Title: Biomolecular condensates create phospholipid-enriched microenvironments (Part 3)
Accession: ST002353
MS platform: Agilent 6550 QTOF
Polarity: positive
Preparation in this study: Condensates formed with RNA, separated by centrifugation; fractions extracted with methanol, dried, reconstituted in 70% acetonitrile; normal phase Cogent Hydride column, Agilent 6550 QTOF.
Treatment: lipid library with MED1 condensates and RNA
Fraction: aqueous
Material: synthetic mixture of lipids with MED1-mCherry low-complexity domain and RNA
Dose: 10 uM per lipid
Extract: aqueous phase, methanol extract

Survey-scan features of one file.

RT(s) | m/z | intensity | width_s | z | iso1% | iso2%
732 | 59.059 | 3.0e5 | 176 | - | - | -
732 | 351.228 | 2.5e5 | 179 | - | - | -
732 | 335.233 | 5.0e4 | 179 | - | - | -
733 | 205.118 | 8.2e4 | 10 | - | - | -
746 | 283.203 | 5.1e4 | 120 | - | - | -
755 | 383.254 | 1.3e5 | 180 | - | - | -
756 | 129.066 | 6.0e5 | 19 | 1 | 7 | -
784 | 314.137 | 6.1e4 | 11 | - | - | -
788 | 224.129 | 3.0e5 | 29 | - | - | -
799 | 194.118 | 6.1e4 | 18 | - | - | -
835 | 292.114 | 1.1e5 | 334 | - | - | -
839 | 398.075 | 6.8e4 | 23 | - | - | -
840 | 399.071 | 2.6e5 | 20 | 1 | 20 | 20
849 | 531.201 | 1.7e5 | 16 | 1 | 18 | -
850 | 141.114 | 3.8e6 | 21 | 1 | 7 | -
850 | 451.293 | 2.8e5 | 23 | 1 | 26 | -
850 | 433.282 | 1.8e5 | 25 | 1 | 26 | 6
850 | 465.308 | 1.5e5 | 24 | 1 | 28 | -
850 | 417.286 | 9.5e4 | 27 | 1 | 26 | -
850 | 85.076 | 7.3e4 | 22 | - | - | -
876 | 321.130 | 1.2e6 | 327 | - | - | -
888 | 258.111 | 1.0e6 | 11 | 1 | 10 | -
888 | 336.088 | 1.1e5 | 11 | 1 | 14 | -
895 | 322.133 | 1.6e5 | 333 | - | - | -
919 | 174.076 | 7.6e4 | 131 | - | - | -
923 | 385.091 | 6.6e4 | 119 | - | - | -
950 | 118.123 | 9.3e4 | 21 | - | - | -
956 | 307.115 | 1.5e7 | 136 | 1 | 13 | 2
957 | 237.112 | 1.9e5 | 267 | - | - | -
957 | 226.152 | 5.8e4 | 291 | - | - | -
1000 | 315.081 | 3.4e6 | 44 | 1 | 10 | 2
1000 | 351.152 | 8.4e4 | 37 | - | - | -
1007 | 329.097 | 5.5e6 | 44 | 1 | 11 | 2
1007 | 365.167 | 1.5e5 | 38 | 1 | 16 | -
1012 | 314.096 | 9.9e4 | 39 | - | - | -
1016 | 343.112 | 5.6e5 | 45 | 1 | 14 | -
1023 | 369.239 | 3.0e5 | 50 | 1 | 23 | -
1044 | 346.010 | 1.2e5 | 41 | 1 | 15 | 3
1052 | 367.992 | 6.2e4 | 42 | - | - | -
1073 | 337.062 | 2.1e5 | 140 | - | - | -
